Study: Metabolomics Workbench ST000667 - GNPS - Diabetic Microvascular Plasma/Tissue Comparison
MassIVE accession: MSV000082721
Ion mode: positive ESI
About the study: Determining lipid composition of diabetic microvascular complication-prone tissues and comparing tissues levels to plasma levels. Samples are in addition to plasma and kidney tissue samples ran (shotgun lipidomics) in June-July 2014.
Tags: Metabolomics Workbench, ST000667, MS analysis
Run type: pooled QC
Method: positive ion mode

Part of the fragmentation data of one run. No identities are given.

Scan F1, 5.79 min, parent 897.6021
184.0733(198)
703.5721(999)
897.6024(177)

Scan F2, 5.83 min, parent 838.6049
184.0738(123)
780.5521(999)
838.6060(144)

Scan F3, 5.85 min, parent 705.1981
86.0986(24)
125.0008(49)
184.0743(999)
185.0772(238)
186.0785(23)
686.5654(36)

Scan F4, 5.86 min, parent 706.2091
86.0981(22)
125.0006(40)
184.0743(999)
185.0774(322)
186.0785(150)
687.5703(26)

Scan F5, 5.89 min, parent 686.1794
223.0618(122)
266.9997(139)
281.0502(208)
297.0821(77)
341.0178(142)
355.0704(999)
371.1018(783)
429.0819(165)
445.1185(133)
686.1824(800)

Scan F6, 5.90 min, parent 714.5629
184.0736(422)
502.5075(29)
542.4893(208)
571.6515(20)
573.4875(999)
666.4830(327)
703.5724(744)
704.5765(30)
707.5422(26)

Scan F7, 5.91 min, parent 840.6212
184.0739(111)
782.5673(999)
840.6208(129)

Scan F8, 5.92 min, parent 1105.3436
184.0743(134)
666.4830(138)
703.5750(999)
704.5739(82)
725.5572(859)
726.5543(105)
782.5706(120)
804.5225(46)
804.5566(165)
1105.3414(599)

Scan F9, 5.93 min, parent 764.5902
184.0729(185)
706.5373(999)

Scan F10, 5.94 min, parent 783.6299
86.0977(24)
125.0000(50)
184.0731(999)
185.0761(341)
521.3419(21)
781.0519(120)

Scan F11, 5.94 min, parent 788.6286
184.0727(247)
599.5007(34)
647.4995(382)
728.5168(42)
730.5381(39)
730.5868(76)
776.5775(48)
782.5677(37)
783.5794(47)
788.6210(999)

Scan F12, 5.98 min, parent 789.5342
184.0731(248)
185.0733(28)
647.4979(40)
648.5027(500)
730.5949(121)
731.5265(50)
731.5914(637)
751.5698(44)
759.5420(42)
789.5383(999)

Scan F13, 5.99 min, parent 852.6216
184.0731(124)
794.5664(999)
834.6017(48)
852.6153(321)

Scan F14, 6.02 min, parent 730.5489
124.9999(32)
184.0736(999)
185.0765(246)
712.5831(60)
728.2444(39)

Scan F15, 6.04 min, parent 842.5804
184.0733(110)
185.0767(21)
783.5717(135)
784.5737(999)

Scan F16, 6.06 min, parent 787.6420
184.0727(208)
623.5125(22)
727.5675(125)
729.5907(999)
752.2265(61)
752.2554(39)

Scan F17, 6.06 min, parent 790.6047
184.0735(149)
369.3510(62)
732.5523(999)
790.6016(187)

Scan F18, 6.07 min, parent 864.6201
184.0738(115)
806.5660(999)
864.6194(124)

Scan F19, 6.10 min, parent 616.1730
367.1920(128)
422.7639(129)
478.3308(89)
543.1551(54)
557.1644(158)
557.2056(41)
616.1724(999)

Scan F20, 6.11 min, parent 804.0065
184.0738(999)
185.0738(91)
187.7975(32)
220.1736(35)
549.5002(42)
745.5511(194)
745.5710(81)
782.5704(777)
783.5734(811)
784.5667(246)

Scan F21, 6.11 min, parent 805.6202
184.0746(305)
621.4885(42)
622.4866(83)
745.4830(26)
746.4702(28)
746.4996(70)
782.5657(78)
782.5888(33)
784.5767(27)
805.6175(999)

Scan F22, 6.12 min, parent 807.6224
86.0984(36)
125.0010(79)
184.0742(999)
184.9632(40)
185.0770(377)
496.3412(27)
497.3443(29)
804.9805(198)

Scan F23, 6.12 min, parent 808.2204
86.0979(23)
125.0003(46)
184.0741(999)
185.0768(192)
186.0784(24)
804.9890(24)

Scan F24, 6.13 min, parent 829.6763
146.9818(34)
184.0737(32)
624.5067(82)
645.4850(118)
646.4885(738)
769.4767(103)
770.4800(999)
771.5733(169)
826.8991(32)

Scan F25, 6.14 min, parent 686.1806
223.0638(96)
266.9995(138)
281.0519(197)
285.0101(41)
297.0827(76)
355.0701(999)
371.1019(827)
373.0795(50)
429.0886(90)
686.1819(630)

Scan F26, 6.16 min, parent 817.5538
184.0735(160)
185.0759(22)
758.5665(92)
759.5711(999)
806.5662(47)

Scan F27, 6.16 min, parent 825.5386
184.0734(238)
185.0761(44)
550.3325(61)
759.5451(51)
765.5760(88)
766.5684(137)
767.5778(999)
783.5739(88)
806.5426(48)
825.5502(600)

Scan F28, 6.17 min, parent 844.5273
184.0744(99)
518.3251(30)
620.2965(53)
661.4296(44)
784.5795(34)
785.4344(55)
785.5760(193)
786.5792(640)
806.5610(34)
844.5181(999)

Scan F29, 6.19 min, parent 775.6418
184.0730(376)
717.5909(999)
758.5692(686)
775.6428(188)

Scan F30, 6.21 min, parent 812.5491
184.0739(215)
185.0735(42)
341.3053(74)
478.3284(50)
496.3396(60)
526.3301(64)
599.4987(30)
627.5342(999)
782.5632(367)
812.5496(733)

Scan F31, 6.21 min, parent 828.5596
184.0734(148)
342.3006(56)
627.5375(68)
628.5434(431)
758.5536(60)
769.4576(81)
769.4998(60)
783.5681(200)
811.5573(163)
828.5537(999)

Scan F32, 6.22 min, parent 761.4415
124.9995(35)
184.0736(999)
185.0762(392)
186.0771(272)
187.0804(32)
759.1325(33)

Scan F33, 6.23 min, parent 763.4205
124.9996(90)
126.0025(81)
167.0703(47)
184.0735(999)
185.0751(592)
186.0778(580)
187.0801(230)
189.0853(50)
575.4763(43)
761.5667(360)

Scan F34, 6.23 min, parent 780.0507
184.0733(454)
185.0757(51)
758.5682(745)
759.5704(999)
760.5736(341)

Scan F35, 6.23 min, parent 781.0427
184.0727(941)
185.0765(133)
575.5038(255)
597.4822(801)
721.4726(999)
722.4756(161)
758.5703(314)
759.5713(733)
760.5759(755)
761.5732(493)

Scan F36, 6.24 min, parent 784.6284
125.0002(39)
184.0735(999)
185.0766(397)
186.0779(161)
782.0478(80)

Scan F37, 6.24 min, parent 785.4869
125.0001(29)
184.0733(999)
185.0762(363)
186.0774(217)
187.0820(28)
783.0457(38)

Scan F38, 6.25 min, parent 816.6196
184.0731(137)
758.5667(999)
816.6207(140)

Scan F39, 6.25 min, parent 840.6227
184.0726(134)
782.5674(999)
840.6216(161)

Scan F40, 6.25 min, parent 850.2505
281.0507(176)
297.0806(82)
341.0172(199)
355.0695(858)
371.1010(661)
429.0873(348)
445.1194(392)
503.1066(115)
815.2104(302)
850.2474(999)

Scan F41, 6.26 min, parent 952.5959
184.0732(119)
758.5695(999)
952.5964(224)

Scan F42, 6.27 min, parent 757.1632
124.9958(21)
184.0728(999)
185.0760(271)
721.5582(21)

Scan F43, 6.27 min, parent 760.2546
86.0980(31)
125.0005(61)
184.0737(999)
185.0767(290)
186.0781(47)
757.1285(28)
758.1337(20)

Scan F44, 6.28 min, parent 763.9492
184.0735(557)
185.0769(377)
186.0770(461)
187.0803(101)
575.4955(31)
623.5001(999)
758.5684(36)
761.1142(35)
761.1423(36)

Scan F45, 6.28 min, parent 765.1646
623.5002(999)
624.5027(655)

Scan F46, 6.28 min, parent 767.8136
184.0738(340)
185.0766(36)
626.5138(63)
758.5676(999)
759.5710(956)
760.5751(27)

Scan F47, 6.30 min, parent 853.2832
355.0690(776)
356.0708(821)
357.0677(796)
358.0683(409)
371.1010(553)
372.1006(626)
373.0988(630)
446.1212(361)
447.1163(404)
818.2099(999)

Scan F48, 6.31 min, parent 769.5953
184.0740(281)
185.0770(24)
597.4828(63)
600.5080(16)
721.4809(81)
758.5675(558)
759.5738(48)
760.5705(42)
761.5809(25)
769.5880(999)

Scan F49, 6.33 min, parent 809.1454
86.0985(24)
125.0007(52)
184.0739(999)
185.0765(43)
805.9783(41)

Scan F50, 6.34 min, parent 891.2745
59.0629(71)
184.0729(214)
613.5542(58)
614.5568(49)
759.5598(65)
807.5883(59)
809.5938(95)
832.5857(551)
833.5850(547)
891.2733(999)

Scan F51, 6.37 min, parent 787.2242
125.0000(36)
184.0740(999)
185.0768(293)
186.0781(127)
784.0538(20)

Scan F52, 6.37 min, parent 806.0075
184.0730(645)
185.0768(59)
623.4980(40)
747.4944(32)
747.5679(334)
784.5840(961)
785.5849(999)
786.5889(178)

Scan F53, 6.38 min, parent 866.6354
184.0733(120)
808.5837(999)
866.6355(147)

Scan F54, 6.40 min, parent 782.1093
125.0015(40)
184.0737(999)
185.0739(57)
579.5272(80)
598.4840(30)
598.5095(31)
599.4948(31)
722.4884(39)
760.5730(111)
761.5631(49)

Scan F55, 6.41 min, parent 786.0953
86.0984(29)
125.0005(71)
184.0735(999)
185.0764(266)
783.0573(53)

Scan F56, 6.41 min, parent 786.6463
86.0980(22)
125.0002(60)
184.0734(999)
185.0760(523)
186.0777(248)
784.0588(129)

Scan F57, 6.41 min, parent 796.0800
184.0732(433)
601.5152(45)
623.4974(142)
624.4992(68)
747.4916(169)
748.4794(45)
784.5808(999)
785.5843(699)
790.5670(57)
796.0728(122)

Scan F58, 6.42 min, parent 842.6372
184.0739(121)
784.5807(999)
842.6328(143)

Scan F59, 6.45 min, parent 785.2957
86.0980(40)
125.0004(87)
184.0734(999)
185.0761(152)
496.3381(21)
782.0643(38)
783.0622(63)

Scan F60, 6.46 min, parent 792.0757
184.0730(999)
185.0759(42)
602.5193(22)
650.5204(290)
651.5270(32)
758.5643(84)
782.5609(65)
784.5782(119)

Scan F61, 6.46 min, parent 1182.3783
184.0733(110)
772.5850(416)
784.5809(999)
785.5854(335)
786.5853(157)
796.5809(260)
806.5659(118)
807.5648(101)
808.5782(457)
810.5917(87)

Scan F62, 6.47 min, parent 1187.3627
184.0726(67)
747.4885(48)
766.5705(29)
772.5811(316)
784.5805(999)
785.5857(105)
806.5616(658)
807.5695(59)
808.5871(39)
1187.3539(303)

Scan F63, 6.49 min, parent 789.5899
146.9812(23)
184.0735(274)
185.0764(26)
186.0786(27)
606.4923(78)
729.4852(28)
730.4806(517)
731.6024(999)
772.5862(68)
784.5799(50)

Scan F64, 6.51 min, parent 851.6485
184.0724(132)
185.0800(21)
791.4978(47)
792.5948(63)
793.5886(999)
851.6464(148)

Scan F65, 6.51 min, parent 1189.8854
766.5737(576)
767.5747(379)
768.5872(334)
784.5828(999)
785.5819(752)
796.5845(245)
808.5804(400)
809.5817(236)
810.6051(585)
811.5955(285)

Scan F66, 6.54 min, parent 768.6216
184.0734(342)
185.0762(40)
579.5330(999)
627.5240(29)
751.5464(72)

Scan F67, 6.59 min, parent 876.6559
184.0727(118)
794.5536(31)
818.6031(999)
876.6567(121)

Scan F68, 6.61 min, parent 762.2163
86.0979(22)
125.0003(51)
184.0734(999)
185.0767(247)
186.0781(28)
759.1457(22)
760.5825(29)

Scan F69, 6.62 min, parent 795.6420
184.0735(516)
185.0761(85)
579.5330(999)
761.5854(31)
762.5887(24)
778.5559(143)

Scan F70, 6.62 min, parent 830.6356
184.0730(212)
579.5290(36)
647.5050(22)
772.5847(999)
795.6090(20)
810.6100(20)
830.6264(159)

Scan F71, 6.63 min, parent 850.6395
184.0729(131)
792.5877(999)
850.6362(269)

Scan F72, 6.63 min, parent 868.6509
184.0737(110)
810.5978(999)
868.6544(155)

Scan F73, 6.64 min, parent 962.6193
184.0723(107)
768.5880(999)
962.6277(119)

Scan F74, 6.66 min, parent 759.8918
125.0006(28)
184.0741(999)
185.0768(225)
186.0784(85)
741.6176(38)

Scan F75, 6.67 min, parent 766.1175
184.0740(145)
185.0747(46)
186.0784(59)
187.0811(26)
341.3053(31)
579.5385(22)
580.5354(206)
625.5173(999)

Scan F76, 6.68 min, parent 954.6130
184.0736(103)
760.5832(999)
954.6089(232)

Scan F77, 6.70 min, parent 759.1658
125.0008(35)
184.0744(999)
185.0766(154)
740.6138(31)

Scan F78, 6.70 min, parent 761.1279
86.0990(40)
125.0014(88)
184.0745(999)
185.0767(39)
496.3389(27)
758.1461(57)

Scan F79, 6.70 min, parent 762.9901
86.0982(21)
125.0010(45)
184.0745(999)
185.0775(378)
186.0789(155)
760.1375(50)

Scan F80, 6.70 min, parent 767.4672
184.0744(133)
342.3055(30)
625.5117(92)
626.5210(999)
708.5269(52)
756.5875(32)
757.6186(39)
760.5757(50)
761.6042(27)
762.5994(30)

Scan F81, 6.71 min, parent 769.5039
184.0744(400)
185.0772(41)
628.5357(43)
760.5848(999)
761.5874(279)

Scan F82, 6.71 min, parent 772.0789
125.0017(38)
184.0742(999)
185.0768(141)
599.4978(37)
723.4924(56)
724.4940(45)
760.5852(361)
761.5871(271)
762.5934(30)
772.0770(52)

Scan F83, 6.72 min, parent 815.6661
184.0744(522)
632.5283(63)
755.5913(53)
756.5030(175)
757.5762(70)
757.6190(999)
760.5863(95)
761.6033(133)
762.5893(50)
815.6620(966)

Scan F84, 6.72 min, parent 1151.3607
184.0724(78)
723.4957(96)
748.5974(86)
758.6200(52)
760.5860(961)
761.5830(121)
780.6134(60)
781.6047(52)
782.5605(999)
1151.3578(457)

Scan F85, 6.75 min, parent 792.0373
184.0729(870)
186.0776(69)
606.5502(240)
732.5013(204)
733.6165(999)
761.5864(79)
780.5911(185)
786.5953(488)
787.5916(118)
788.5947(67)

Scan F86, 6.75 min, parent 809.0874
184.0732(382)
603.5339(287)
625.5142(784)
749.5089(999)
750.5132(214)
760.5839(297)
761.5861(207)
782.5624(317)
783.5660(235)
809.0794(183)

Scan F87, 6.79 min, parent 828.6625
184.0737(321)
770.6038(999)
810.5993(96)
811.6092(119)
812.6063(92)

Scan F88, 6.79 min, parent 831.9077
184.0734(401)
526.3258(35)
772.5682(31)
773.6100(67)
786.6005(74)
787.5898(35)
809.0032(37)
810.5937(999)
811.6016(846)
812.6105(52)

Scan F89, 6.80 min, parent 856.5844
184.0736(116)
185.0791(29)
651.5259(18)
673.5059(74)
673.5502(22)
797.5180(95)
798.5973(165)
798.6536(7)
837.5974(14)
856.5778(999)

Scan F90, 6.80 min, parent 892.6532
184.0733(95)
810.5827(50)
834.5944(999)
892.6521(163)

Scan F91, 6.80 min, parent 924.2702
281.0513(157)
341.0175(215)
355.0700(693)
371.1012(700)
429.0880(613)
445.1197(441)
503.1052(99)
519.1372(98)
889.2282(330)
924.2645(999)

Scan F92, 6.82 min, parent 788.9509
86.0989(31)
125.0009(73)
184.0744(999)
185.0772(527)
186.0791(264)
786.0757(123)

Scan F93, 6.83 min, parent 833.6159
146.9828(59)
184.0732(63)
628.5408(79)
649.5204(177)
650.5186(949)
773.5070(80)
774.5081(999)
775.6024(39)
787.6292(43)
811.5957(79)

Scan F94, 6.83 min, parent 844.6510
184.0743(120)
786.5977(999)
844.6514(144)

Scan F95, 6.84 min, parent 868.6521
184.0736(112)
810.5984(999)
868.6436(161)

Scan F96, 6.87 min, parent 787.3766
86.0982(42)
125.0005(89)
184.0735(999)
184.9623(20)
185.0763(215)
524.3696(24)
784.0751(24)
785.0737(81)

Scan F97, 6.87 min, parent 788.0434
86.0981(38)
125.0003(91)
184.0734(999)
184.9623(22)
185.0761(337)
525.3719(27)
785.0754(95)

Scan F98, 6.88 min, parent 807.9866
184.0732(537)
185.0760(43)
786.5983(999)
787.6018(953)
788.6044(101)

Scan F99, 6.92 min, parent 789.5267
184.0738(999)
185.0769(357)
186.0782(248)
187.0804(29)
774.6004(177)
775.6002(60)
786.5985(201)
787.0715(46)
787.6022(69)

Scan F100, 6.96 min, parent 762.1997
184.0733(157)
281.0535(60)
355.0687(140)
356.0723(80)
357.0659(154)
371.1027(150)
372.1021(88)
373.0986(147)
720.5831(65)
762.1979(999)

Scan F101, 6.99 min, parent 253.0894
59.0627(355)
88.9363(34)
92.9338(21)
116.9686(856)
134.9798(139)
152.9925(67)
195.0370(999)
253.0896(217)

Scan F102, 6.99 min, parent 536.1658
147.0657(115)
221.0844(81)
281.0519(999)
299.0613(186)
326.9659(200)
341.0178(133)
415.0359(336)
503.1063(391)
519.1365(312)
536.1644(984)

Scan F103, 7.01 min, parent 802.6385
184.0734(402)
185.0762(65)
603.5343(63)
653.5427(38)
744.5859(999)
769.5826(25)
770.5959(30)
774.6089(119)
775.6095(63)
791.5441(29)

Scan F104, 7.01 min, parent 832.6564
184.0738(265)
506.3607(74)
507.3774(45)
528.3398(75)
529.3456(56)
649.5100(52)
773.5037(79)
774.5967(999)
812.6110(329)
832.6577(297)

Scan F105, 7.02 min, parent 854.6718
184.0728(129)
796.6169(999)
854.6642(143)

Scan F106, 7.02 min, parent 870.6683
184.0737(102)
812.6116(999)
870.6649(136)

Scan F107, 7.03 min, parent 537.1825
147.0664(142)
281.0493(815)
282.0523(999)
299.0625(179)
300.0637(196)
327.9689(203)
342.0176(173)
416.0385(593)
504.1066(734)
520.1425(640)

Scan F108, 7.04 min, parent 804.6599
184.0738(141)
746.6055(999)
804.6544(190)

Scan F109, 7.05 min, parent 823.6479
184.0737(185)
185.0761(23)
629.5495(8)
651.5291(34)
775.5251(44)
812.6127(314)
813.6155(28)
814.6185(14)
815.6228(12)
823.6367(999)

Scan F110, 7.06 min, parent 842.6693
184.0744(265)
637.5496(72)
659.5404(228)
739.4565(87)
782.5062(239)
783.5299(999)
784.6096(379)
786.5988(565)
812.6183(43)
813.6170(74)

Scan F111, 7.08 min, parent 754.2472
281.0530(198)
355.0697(999)
363.2973(268)
365.2593(253)
389.3082(268)
390.3053(458)
391.3115(201)
612.5363(249)
613.5511(431)
754.2535(802)

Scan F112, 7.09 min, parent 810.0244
184.0730(999)
185.0762(45)
651.5372(52)
652.5295(52)
725.5045(53)
763.6057(107)
764.5971(55)
775.5283(45)
784.5794(338)
785.5826(186)

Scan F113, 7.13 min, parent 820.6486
184.0734(168)
762.5989(999)

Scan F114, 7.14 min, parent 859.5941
184.0724(112)
676.5345(25)
800.5229(38)
800.6139(87)
801.6145(999)
859.6056(317)

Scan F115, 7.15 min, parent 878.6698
184.0731(109)
820.6185(999)
878.6700(135)

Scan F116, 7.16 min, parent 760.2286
124.9999(35)
184.0738(999)
185.0759(35)
741.6236(25)

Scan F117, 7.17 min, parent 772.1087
184.0732(999)
185.0762(105)
630.5521(411)
631.5554(49)
722.5411(65)
759.6393(119)
762.5972(321)
763.6035(204)
764.6092(81)
772.1115(40)

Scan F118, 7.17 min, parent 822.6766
184.0735(999)
185.0766(34)
763.6045(92)
764.6041(696)
